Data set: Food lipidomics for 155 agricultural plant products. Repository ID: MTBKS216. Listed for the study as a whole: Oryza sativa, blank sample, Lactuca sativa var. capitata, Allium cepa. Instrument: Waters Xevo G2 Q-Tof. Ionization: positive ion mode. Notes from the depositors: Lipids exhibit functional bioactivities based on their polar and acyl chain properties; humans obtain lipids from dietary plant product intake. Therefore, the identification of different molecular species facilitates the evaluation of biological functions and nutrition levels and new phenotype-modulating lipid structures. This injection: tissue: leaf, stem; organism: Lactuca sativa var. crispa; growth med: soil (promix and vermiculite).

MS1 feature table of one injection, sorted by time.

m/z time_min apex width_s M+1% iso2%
391.224 1.97 6.5e2 5 - -
187.144 1.97 4.7e2 3 - -
163.153 1.97 3.9e2 4 - -
199.172 1.97 3.8e2 4 - -
384.313 1.97 3.7e2 4 - -
359.279 1.97 3.6e2 4 - -
275.259 1.99 9.3e2 4 - -
999.588 1.99 4.7e2 5 - -
149.021 1.99 4.2e2 9 - -
646.437 1.99 4.1e2 5 - -
118.084 1.99 3.1e2 8 - -
297.206 1.99 2.8e2 5 - -
999.562 2.00 9.8e2 4 89 -
999.823 2.00 7.5e2 4 - -
149.025 2.00 3.4e2 9 - -
999.802 2.01 1.1e3 5 - -
190.957 2.01 7.1e2 7 - -
199.168 2.01 6.4e2 2 - -
660.428 2.03 9.9e2 3 - -
786.489 2.03 4.3e2 5 - -
714.513 2.03 3.2e2 5 - -
602.425 2.04 1.4e3 7 - -
583.415 2.04 1.1e3 10 - -
629.443 2.04 4.6e2 6 - -
617.425 2.05 3.6e2 2 - -
522.359 2.05 5.4e2 6 - -
691.409 2.05 4.1e2 1 - -
703.467 2.05 3.3e2 1 - -
630.456 2.05 3.2e2 1 - -
633.396 2.05 3.1e2 4 - -
646.460 2.05 1.4e3 2 - -
635.432 2.05 3.7e2 1 - -
686.452 2.06 9.9e2 4 57 -
600.415 2.06 9.1e2 7 - -
584.419 2.06 5.2e2 6 - -
621.424 2.06 7.2e2 2 - -
995.529 2.06 5.2e2 3 - -
661.427 2.06 4.1e2 4 51 -
712.480 2.06 3.7e2 1 - -
337.336 2.06 3.7e2 1 - -
812.498 2.07 1.5e3 3 - -
496.335 2.07 7.9e2 2 - -
647.463 2.07 6.8e2 3 - -
285.218 2.07 6.7e2 1 - -
894.498 2.07 6.0e2 1 - -
813.520 2.07 4.8e2 2 35 -
629.473 2.07 4.6e2 2 - -
674.434 2.07 8.4e2 4 54 -
1128.282 2.07 4.2e2 3 - -
529.383 2.07 3.0e2 2 - -
787.486 2.07 2.8e2 3 - -
617.415 2.08 5.5e2 2 - -
1127.613 2.08 5.4e2 2 - -
603.429 2.08 4.3e2 8 - -
674.442 2.08 7.8e2 2 - -
188.960 2.08 7.5e2 6 - -
465.119 2.08 7.4e2 1 - -
840.546 2.08 4.2e2 2 - -
893.507 2.08 3.5e2 1 - -
325.296 2.08 1.4e3 1 - -
149.930 2.08 8.5e2 3 - -
718.464 2.08 5.6e2 3 - -
300.290 2.08 4.1e2 2 - -
149.017 2.08 2.8e2 3 - -
888.534 2.09 1.1e3 2 - -
585.424 2.09 4.3e2 1 - -
465.129 2.09 1.1e3 3 - -
798.482 2.09 9.4e2 3 - -
285.222 2.09 7.8e2 3 - -
299.081 2.09 5.9e2 3 - -
149.026 2.09 5.2e2 2 - -
996.561 2.09 4.0e2 2 - -
1327.754 2.09 3.7e2 3 - -
144.984 2.09 3.4e2 7 - -
648.466 2.09 2.8e2 3 - -
812.510 2.10 1.2e3 3 - -
298.081 2.10 8.8e2 3 - -
674.429 2.10 7.6e2 4 - -
996.322 2.10 5.4e2 4 - -
466.126 2.10 2.8e2 3 - -
1327.411 2.10 6.3e2 2 - -
167.059 2.10 4.4e2 1 - -
599.421 2.10 3.8e2 3 - -
149.045 2.10 3.8e2 2 - -
329.265 2.10 3.7e2 5 - -
646.455 2.11 1.4e3 3 - -
375.265 2.11 5.5e2 7 - -
175.148 2.11 3.1e2 3 - -
700.451 2.11 1.2e3 5 50 -
995.553 2.11 9.5e2 3 99 -
228.194 2.11 6.1e2 3 - -
617.404 2.11 6.1e2 1 - -
179.067 2.11 4.3e2 2 - -
676.423 2.11 3.1e2 2 - -
191.092 2.11 1.6e3 3 - -
995.821 2.11 9.3e2 3 - -
331.273 2.11 5.1e2 2 - -
829.509 2.11 3.9e2 4 - -
845.490 2.12 4.2e2 4 - -
714.498 2.12 3.6e2 2 - -
630.458 2.12 3.0e2 3 - -
676.389 2.12 2.8e2 3 - -
179.071 2.13 5.1e2 6 - -
496.341 2.13 4.3e2 4 - -
118.087 2.13 4.1e2 4 - -
341.337 2.14 1.2e3 2 - -
359.351 2.14 9.7e2 2 - -
312.362 2.14 6.5e2 4 - -
603.417 2.14 5.2e2 4 - -
199.161 2.14 3.2e2 3 - -
788.507 2.14 3.0e2 6 - -
588.367 2.15 8.4e2 4 - -
658.410 2.15 7.8e2 5 42 -
517.286 2.15 4.2e2 5 - -
609.467 2.15 2.9e2 3 - -
512.330 2.16 1.5e3 3 - -
629.259 2.16 6.1e2 3 - -
513.346 2.16 2.9e2 4 - -
633.422 2.17 1.0e3 4 - -
190.962 2.17 4.7e2 4 - -
495.294 2.18 6.2e2 4 - -
1061.685 2.18 4.1e2 3 - -
714.486 2.18 4.1e2 7 - -
392.269 2.18 2.9e2 5 - -
589.365 2.18 5.9e2 2 - -
207.159 2.18 3.2e2 6 - -
599.415 2.19 3.7e2 2 - -
714.511 2.19 3.5e2 4 - -
712.450 2.19 3.4e2 4 - -
712.472 2.20 4.3e2 3 - -
624.440 2.20 4.0e2 4 57 -
603.428 2.21 4.6e2 6 - -
357.293 2.21 3.7e2 7 - -
787.496 2.21 3.5e2 4 - -
188.959 2.23 6.5e2 7 - -
758.505 2.23 4.5e2 7 - -
660.476 2.23 3.6e2 9 55 -
139.048 2.23 3.0e2 4 - -
599.408 2.24 1.2e3 4 - -
393.239 2.25 7.9e2 7 - -
584.422 2.25 6.1e2 3 - -
616.404 2.25 3.3e2 7 - -
662.441 2.26 1.5e3 6 - -
663.436 2.28 1.4e3 4 34 -
185.118 2.28 9.1e2 4 - -
300.289 2.28 6.3e2 7 - -
838.526 2.28 4.9e2 9 - -
339.286 2.28 3.5e2 5 - -
714.499 2.28 3.2e2 5 - -
650.432 2.28 2.9e2 10 - -
190.959 2.31 5.9e2 19 - -
300.281 2.31 3.7e2 8 - -
547.397 2.32 8.2e2 4 - -
1156.325 2.32 7.5e2 4 - -
584.415 2.32 7.1e2 6 - -
1156.657 2.32 6.7e2 2 - -
767.500 2.32 5.0e2 6 - -
800.506 2.34 1.6e3 6 - -
423.309 2.34 3.8e2 6 - -
856.564 2.34 3.7e2 2 - -
629.453 2.35 1.6e3 8 43 -
720.483 2.35 1.3e3 7 53 -
678.434 2.35 9.6e2 5 41 -
149.934 2.35 6.7e2 14 - -
630.449 2.35 4.3e2 10 - -
648.453 2.35 8.5e2 9 - -
603.439 2.35 7.6e2 6 - -
581.400 2.35 3.8e2 5 - -
171.152 2.35 3.2e2 2 - -
986.631 2.35 2.9e2 6 - -
755.448 2.36 4.4e2 4 - -
690.430 2.36 4.2e2 4 - -
714.493 2.37 8.2e2 5 - -
721.443 2.37 5.9e2 3 - -
580.406 2.39 6.1e2 6 - -
732.484 2.40 3.4e2 3 - -
581.408 2.41 6.8e2 4 - -
714.510 2.41 5.4e2 7 38 -
743.436 2.41 5.0e2 5 - -
818.528 2.41 4.8e2 5 - -
285.219 2.41 3.2e2 3 - -
139.041 2.41 3.1e2 3 - -
147.931 2.42 8.6e2 10 - -
623.397 2.42 6.7e2 5 - -
170.127 2.42 6.0e2 13 - -
524.371 2.43 7.8e2 7 - -
659.478 2.43 5.5e2 3 - -
271.274 2.44 5.3e2 7 - -
790.523 2.47 1.6e3 7 76 -
188.963 2.47 5.7e2 9 - -
617.420 2.47 5.6e2 9 - -
690.505 2.47 5.0e2 6 - -
349.270 2.47 3.1e2 7 - -
638.457 2.48 7.2e2 5 - -
182.128 2.48 4.1e2 12 - -
169.129 2.48 4.0e2 11 - -
826.543 2.50 9.8e2 4 - -
190.951 2.50 5.3e2 5 - -
748.457 2.52 1.5e3 7 - -
617.399 2.52 1.1e3 4 - -
